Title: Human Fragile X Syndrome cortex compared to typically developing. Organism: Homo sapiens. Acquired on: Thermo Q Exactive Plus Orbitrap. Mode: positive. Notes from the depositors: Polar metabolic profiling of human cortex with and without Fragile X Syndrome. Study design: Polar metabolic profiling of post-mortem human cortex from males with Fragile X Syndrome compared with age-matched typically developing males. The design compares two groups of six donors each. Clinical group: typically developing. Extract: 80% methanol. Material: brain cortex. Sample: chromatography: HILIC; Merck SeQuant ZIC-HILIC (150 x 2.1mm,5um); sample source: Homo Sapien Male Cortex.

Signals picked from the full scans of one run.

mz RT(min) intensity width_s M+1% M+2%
128.046 0.12 3.2e4 34 - -
261.131 0.12 2.2e4 10 - -
113.108 0.15 8.6e5 13 - -
103.956 0.15 7.7e5 9 - -
105.954 0.15 4.1e5 6 - -
409.271 0.15 2.7e5 28 - -
280.036 0.15 1.4e5 12 - -
435.167 0.17 3.5e5 15 - -
278.038 0.17 3.1e5 12 - -
224.914 0.17 3.1e5 7 - -
183.186 0.17 2.7e5 29 - -
226.913 0.17 2.6e5 6 - -
243.185 0.17 2.1e5 29 - -
444.404 0.17 1.9e5 10 44 -
236.028 0.17 1.6e5 10 - -
191.085 0.17 1.5e5 9 - -
121.966 0.17 1.2e5 9 - -
274.097 0.17 1.1e5 10 - -
458.384 0.17 8.3e4 10 - -
276.096 0.17 6.2e4 26 - -
145.979 0.17 5.8e4 7 - -
225.138 0.17 4.9e4 12 - -
228.911 0.17 4.3e4 18 - -
203.121 0.17 4.0e4 16 - -
284.331 0.17 2.8e4 23 - -
240.232 0.17 2.8e4 7 - -
211.126 0.17 2.4e4 9 - -
131.064 0.20 2.1e5 15 - -
173.115 0.20 7.8e4 10 - -
168.069 0.22 4.3e5 13 - -
114.128 0.22 3.9e5 16 - -
423.130 0.22 2.5e5 10 - -
200.143 0.22 2.0e5 15 - -
437.164 0.22 1.8e5 13 - -
369.083 0.22 1.7e5 9 - -
290.074 0.22 1.6e5 15 - -
411.094 0.22 1.5e5 12 - -
381.120 0.22 1.3e5 10 - -
327.073 0.22 1.2e5 12 - -
127.123 0.22 1.1e5 13 - -
425.128 0.22 1.0e5 15 - -
198.079 0.22 9.7e4 9 - -
238.026 0.22 7.9e4 12 - -
152.022 0.22 7.3e4 20 - -
87.100 0.22 6.3e4 32 - -
102.067 0.22 4.4e4 19 - -
329.071 0.22 4.4e4 9 - -
465.196 0.22 4.3e4 12 - -
94.930 0.22 3.9e4 7 - -
166.072 0.22 3.7e4 13 - -
231.149 0.22 3.4e4 31 - -
181.097 0.22 3.0e4 9 - -
154.098 0.22 2.8e4 20 - -
288.195 0.22 2.3e4 10 - -
200.128 0.27 3.2e4 10 - -
225.123 0.29 2.6e4 7 - -
176.107 0.29 2.4e4 18 - -
148.112 0.29 2.4e4 12 - -
223.169 0.29 2.3e4 25 - -
137.065 0.32 2.4e4 16 - -
111.081 0.32 2.0e4 7 - -
230.248 0.34 3.0e4 39 - -
290.269 0.34 2.7e4 34 - -
167.093 0.34 2.4e4 9 - -
164.115 0.39 2.3e4 18 - -
391.284 0.41 3.0e4 10 - -
274.274 0.41 3.0e4 20 - -
258.242 0.41 2.6e4 18 - -
136.084 0.44 3.8e4 70 - -
170.060 0.44 3.6e4 9 - -
256.169 0.44 3.5e4 9 - -
177.055 0.44 3.3e4 66 - -
222.112 0.44 3.2e4 12 - -
114.070 0.44 2.5e4 15 - -
79.042 0.44 2.4e4 20 - -
436.170 0.46 5.0e4 10 - -
121.065 0.46 2.9e4 13 - -
137.096 0.46 2.6e4 12 - -
384.220 0.46 2.6e4 15 - -
264.195 0.46 2.5e4 10 - -
117.066 0.46 2.4e4 16 - -
126.077 0.46 2.0e4 15 - -
291.253 0.49 2.5e4 28 - -
87.056 0.49 2.5e4 10 - -
173.081 0.49 2.2e4 15 - -
212.105 0.51 4.4e4 9 - -
97.040 0.51 3.0e4 10 - -
173.156 0.54 2.4e4 13 - -
92.037 0.56 4.4e5 13 - -
339.264 0.56 3.1e4 28 - -
192.159 0.56 2.9e4 28 - -
201.112 0.56 2.0e4 16 - -
120.066 0.59 3.2e4 31 - -
155.070 0.59 2.4e4 7 - -
100.051 0.59 2.3e4 10 - -
113.108 0.61 8.8e5 19 - -
148.087 0.61 2.9e4 10 - -
121.101 0.61 2.8e4 29 - -
173.165 0.61 2.7e4 19 - -
134.096 0.63 2.1e4 15 - -
73.077 0.66 1.4e5 9 - -
102.067 0.66 3.3e4 13 - -
115.123 0.66 3.1e4 20 - -
242.158 0.66 3.1e4 29 - -
120.091 0.66 2.7e4 29 - -
105.045 0.66 2.1e4 15 - -
155.118 0.68 3.7e4 54 - -
284.331 0.68 2.5e4 9 - -
423.130 0.71 1.4e5 6 - -
437.165 0.71 1.2e5 6 - -
215.094 0.71 4.3e4 32 - -
277.105 0.71 3.6e4 12 - -
114.062 0.71 3.4e4 50 - -
208.133 0.71 3.2e4 9 - -
240.232 0.71 3.2e4 19 - -
130.154 0.71 3.2e4 7 - -
301.141 0.71 3.1e4 45 - -
226.107 0.71 2.9e4 12 - -
168.066 0.71 2.4e4 9 - -
366.210 0.71 2.3e4 10 - -
224.914 0.73 4.1e5 10 - -
105.954 0.73 3.8e5 7 - -
226.913 0.73 3.5e5 12 - -
274.097 0.73 1.4e5 16 - -
382.041 0.73 1.0e5 16 - -
276.095 0.73 7.5e4 19 - -
384.039 0.73 5.8e4 15 - -
212.105 0.73 4.7e4 31 - -
184.189 0.73 2.8e4 22 - -
103.087 0.73 2.7e4 22 - -
222.112 0.76 4.1e4 42 - -
140.107 0.76 3.2e4 31 - -
246.133 0.76 2.7e4 53 - -
167.107 0.80 3.1e4 44 - -
109.065 0.80 2.6e4 6 - -
86.060 0.83 4.5e5 13 - -
140.070 0.83 3.2e4 41 - -
107.086 0.83 2.7e4 36 - -
327.253 0.83 2.4e4 6 - -
128.046 0.85 3.2e4 9 - -
164.115 0.85 2.7e4 10 - -
172.112 0.88 6.0e5 12 - -
435.167 0.88 4.1e5 9 20 54
200.143 0.88 2.3e5 10 - -
444.404 0.88 2.2e5 9 - -
198.128 0.88 2.2e5 12 - -
191.085 0.88 1.8e5 12 - -
153.139 0.88 1.1e5 10 - -
463.198 0.88 1.1e5 9 - -
352.182 0.88 1.1e5 13 - -
470.420 0.88 8.5e4 9 - -
203.121 0.88 8.0e4 19 - -
202.122 0.88 7.6e4 10 - -
214.159 0.88 5.9e4 22 - -
266.284 0.88 5.2e4 22 - -
138.103 0.88 4.0e4 58 - -
122.097 0.88 3.5e4 42 - -
148.112 0.88 3.3e4 13 - -
118.069 0.88 3.1e4 42 - -
149.082 0.88 3.0e4 26 - -
201.204 0.88 2.8e4 34 - -
279.093 0.90 7.4e5 12 20 -
168.069 0.90 5.3e5 7 - -
183.186 0.90 2.8e5 22 - -
409.271 0.90 2.7e5 7 - -
133.076 0.90 1.4e5 9 - -
393.297 0.90 1.3e5 9 - -
198.079 0.90 1.3e5 6 - -
206.025 0.90 9.8e4 7 - -
129.139 0.90 7.1e4 51 - -
256.169 0.90 4.9e4 20 - -
190.050 0.90 4.8e4 20 - -
317.115 0.90 4.6e4 12 - -
129.066 0.90 4.5e4 74 - -
130.065 0.90 4.0e4 10 - -
231.149 0.90 3.9e4 25 - -
124.039 0.90 3.8e4 51 - -
173.156 0.90 3.6e4 28 - -
163.087 0.90 3.3e4 32 - -
214.180 0.90 2.8e4 19 - -
153.066 0.90 2.8e4 26 - -
79.042 0.90 2.5e4 16 - -
278.038 0.93 2.3e5 12 - -
243.185 0.93 2.2e5 22 - -
131.064 0.93 2.0e5 12 - -
232.040 0.93 1.5e5 7 - -
290.074 0.93 1.4e5 10 - -
143.118 0.93 1.4e5 20 - -
158.083 0.93 1.2e5 19 - -
129.048 0.93 1.1e5 12 - -
213.138 0.93 1.0e5 13 - -
174.091 0.93 8.8e4 12 - -
141.139 0.93 7.6e4 26 - -
108.081 0.93 7.4e4 10 - -
209.107 0.93 6.5e4 25 - -
143.064 0.93 5.6e4 29 - -
167.118 0.93 4.3e4 41 - -
96.081 0.93 3.8e4 19 - -
160.170 0.93 3.8e4 39 - -
161.107 0.93 3.8e4 23 - -
88.079 0.93 3.7e4 39 - -
214.216 0.93 3.6e4 41 - -
165.048 0.93 3.1e4 16 - -
181.097 0.93 3.1e4 38 - -
304.175 0.93 3.1e4 25 - -
82.066 0.93 2.9e4 9 - -
170.060 0.93 2.9e4 9 - -
101.071 0.93 2.8e4 39 - -
188.092 0.93 2.7e4 22 - -
138.066 0.93 2.7e4 34 - -
173.115 0.95 8.3e4 25 - -
130.154 0.95 5.3e4 20 - -
121.029 0.95 3.2e4 32 - -
134.118 0.95 2.8e4 34 - -
168.102 0.95 2.6e4 36 - -
284.331 0.95 2.3e4 7 - -
391.283 0.97 3.2e4 25 - -
87.064 0.97 2.8e4 23 - -
150.058 1.00 3.1e4 20 - -
177.127 1.02 3.1e4 9 - -
130.164 1.05 4.8e4 22 - -
137.060 1.05 2.8e4 20 - -
209.128 1.05 2.1e4 12 - -
164.107 1.07 4.5e4 36 - -
124.112 1.07 2.8e4 20 - -
117.066 1.07 2.2e4 19 - -
86.060 1.10 5.0e5 15 - -
92.037 1.10 4.6e5 23 - -
136.022 1.10 3.7e5 44 9 -
369.083 1.10 2.5e5 7 - -
423.130 1.10 2.1e5 10 - -
191.085 1.10 1.5e5 9 - -
183.095 1.10 1.4e5 9 - -
381.120 1.10 1.3e5 19 - -
425.128 1.10 1.3e5 10 - -
413.091 1.10 1.3e5 10 - -
327.073 1.10 1.3e5 18 - -
371.081 1.10 1.2e5 9 - -
149.074 1.10 8.8e4 28 - -
329.071 1.10 7.3e4 22 - -
383.117 1.10 5.9e4 19 - -
221.074 1.10 4.3e4 35 - -
139.075 1.10 4.0e4 23 - -
165.048 1.10 3.7e4 13 - -
288.955 1.10 3.7e4 23 - -
176.143 1.10 2.8e4 18 - -
164.115 1.10 2.7e4 20 - -
264.196 1.10 2.6e4 28 - -
185.111 1.12 8.4e5 18 - -
278.038 1.12 4.1e5 9 - -
74.072 1.12 3.8e5 7 - -
280.036 1.12 1.9e5 9 - -
411.094 1.12 1.9e5 7 - -
382.041 1.12 9.9e4 9 - -
118.091 1.12 5.2e4 57 - -
146.060 1.12 4.8e4 36 - -
201.138 1.12 4.3e4 31 - -
160.076 1.12 4.0e4 41 - -
144.102 1.12 3.7e4 31 - -
206.067 1.12 3.7e4 23 - -
170.060 1.12 3.6e4 7 - -
226.216 1.12 3.5e4 50 - -
230.248 1.12 3.4e4 20 - -
152.118 1.12 3.3e4 13 - -
192.159 1.12 3.2e4 22 - -
209.190 1.12 2.9e4 18 - -
182.118 1.12 2.8e4 20 - -
201.112 1.12 2.6e4 12 - -
292.227 1.12 2.5e4 18 - -
97.040 1.12 2.3e4 15 - -
258.243 1.12 2.2e4 18 - -
147.076 1.12 2.2e4 10 - -
103.956 1.14 7.6e5 10 - -
274.097 1.14 4.1e5 6 - -
105.954 1.14 3.5e5 10 - -
224.914 1.14 3.5e5 6 - -
226.912 1.14 2.7e5 6 - -
236.027 1.14 2.4e5 9 - -
121.966 1.14 1.3e5 9 - -
292.072 1.14 9.8e4 26 - -
131.962 1.14 5.4e4 16 - -
120.066 1.14 3.9e4 26 - -
208.133 1.14 3.9e4 31 - -
219.185 1.14 3.2e4 67 - -
405.199 1.14 3.0e4 26 - -
184.133 1.14 2.9e4 23 - -
119.049 1.14 2.6e4 16 - -
123.965 1.19 3.9e4 16 - -
291.253 1.19 3.3e4 9 - -
184.170 1.19 3.1e4 29 - -
382.876 1.19 3.0e4 9 - -
263.081 1.19 2.9e4 26 - -
130.154 1.22 5.8e4 18 - -
237.196 1.22 4.0e4 72 - -
182.009 1.22 3.5e4 20 - -
123.117 1.22 3.4e4 13 - -
213.123 1.22 3.0e4 19 - -
191.085 1.27 1.7e5 6 - -
233.915 1.27 1.3e5 9 - -
232.040 1.27 1.0e5 15 - -
172.076 1.27 5.4e4 51 - -
118.083 1.27 5.2e4 7 - -
394.300 1.27 4.3e4 22 - -
103.087 1.27 3.6e4 10 - -
238.167 1.27 3.4e4 23 - -
177.127 1.27 2.7e4 9 - -
181.060 1.27 2.6e4 10 - -
327.253 1.27 2.4e4 18 - -
143.081 1.29 3.6e4 26 - -
174.149 1.29 2.8e4 13 - -
223.169 1.29 2.6e4 15 - -
113.108 1.31 9.0e5 13 - -
168.102 1.31 2.9e4 12 - -
97.065 1.31 2.8e4 15 - -
195.138 1.31 2.2e4 10 - -
131.162 1.34 7.6e5 44 6 -
214.099 1.36 1.1e5 12 - -
435.167 1.39 3.6e5 15 - -
520.355 1.39 2.2e5 7 - -
437.165 1.39 1.8e5 13 - -
808.559 1.39 1.5e5 6 40 -
212.085 1.39 8.5e4 15 - -
475.297 1.41 7.4e5 7 28 -
599.503 1.41 6.0e5 7 41 -
887.563 1.41 5.8e5 9 53 15
492.324 1.41 5.7e5 7 28 -
890.638 1.41 3.8e5 7 54 28
651.534 1.41 2.4e5 9 46 -
792.670 1.41 2.4e5 9 53 -
876.559 1.41 2.1e5 9 47 -
646.613 1.41 1.1e5 7 - -
575.503 1.41 1.1e5 7 - -
902.574 1.41 1.1e5 9 - -
648.629 1.41 1.0e5 16 - -
549.487 1.41 8.6e4 7 - -
623.503 1.41 7.8e4 6 - -
726.587 1.41 7.8e4 9 - -
93.060 1.41 6.6e4 6 - -
806.686 1.41 5.7e4 7 - -
834.526 1.41 5.6e4 6 - -
788.543 1.44 8.6e5 10 46 -
577.519 1.44 8.3e5 9 40 13
904.590 1.44 8.1e5 9 55 18
810.681 1.44 6.4e5 10 61 18
485.289 1.44 6.0e5 15 31 -
663.453 1.44 4.4e5 13 53 -
605.550 1.44 3.7e5 12 36 -
808.665 1.44 3.6e5 9 55 -
826.675 1.44 3.5e5 10 62 -
502.316 1.44 3.4e5 10 40 -
625.519 1.44 3.1e5 7 49 -
840.574 1.44 3.0e5 10 45 26
74.072 1.44 2.9e5 6 - -
812.542 1.44 2.8e5 9 51 -
371.101 1.44 2.8e5 9 29 -
603.534 1.44 2.3e5 9 44 -
828.691 1.44 2.1e5 16 53 -
223.064 1.44 2.0e5 12 - -
762.528 1.44 2.0e5 10 35 37
814.557 1.44 1.8e5 10 51 -
73.077 1.44 1.8e5 6 - -
551.503 1.44 1.8e5 10 38 -
816.574 1.44 1.5e5 12 52 -
859.531 1.44 1.5e5 9 50 -
297.082 1.44 1.4e5 10 - -
854.574 1.44 1.4e5 9 45 -
796.665 1.44 1.4e5 10 60 -
702.213 1.44 1.4e5 9 46 -
87.839 1.44 1.3e5 12 - -
824.696 1.44 1.3e5 16 55 -
814.675 1.44 1.3e5 12 63 -
628.194 1.44 1.3e5 13 63 -
530.347 1.44 1.2e5 7 - -
554.176 1.44 1.2e5 7 - -
601.518 1.44 1.2e5 7 - -
782.649 1.44 1.1e5 10 - -
680.480 1.44 1.0e5 12 - -
583.385 1.44 9.8e4 9 - -
800.660 1.44 9.0e4 13 56 -
840.690 1.44 8.4e4 7 - -
355.069 1.44 8.3e4 16 - -
630.618 1.44 8.1e4 12 - -
906.635 1.44 8.0e4 7 - -
776.231 1.44 7.9e4 12 179 -
885.548 1.44 7.7e4 7 - -
281.051 1.44 7.5e4 13 - -
908.647 1.44 7.1e4 7 - -
777.231 1.44 6.6e4 7 106 -
483.274 1.44 6.4e4 13 - -
888.621 1.44 5.9e4 6 - -
87.951 1.44 5.9e4 7 - -
744.596 1.44 5.8e4 9 - -
419.234 1.44 5.5e4 6 - -
850.249 1.44 5.4e4 6 - -
838.711 1.44 5.4e4 15 - -
928.589 1.44 4.6e4 6 - -
372.293 1.46 5.5e5 22 28 -
353.196 1.46 5.0e5 17 22 -
429.314 1.46 3.4e5 16 27 -
782.569 1.46 2.2e5 13 45 27
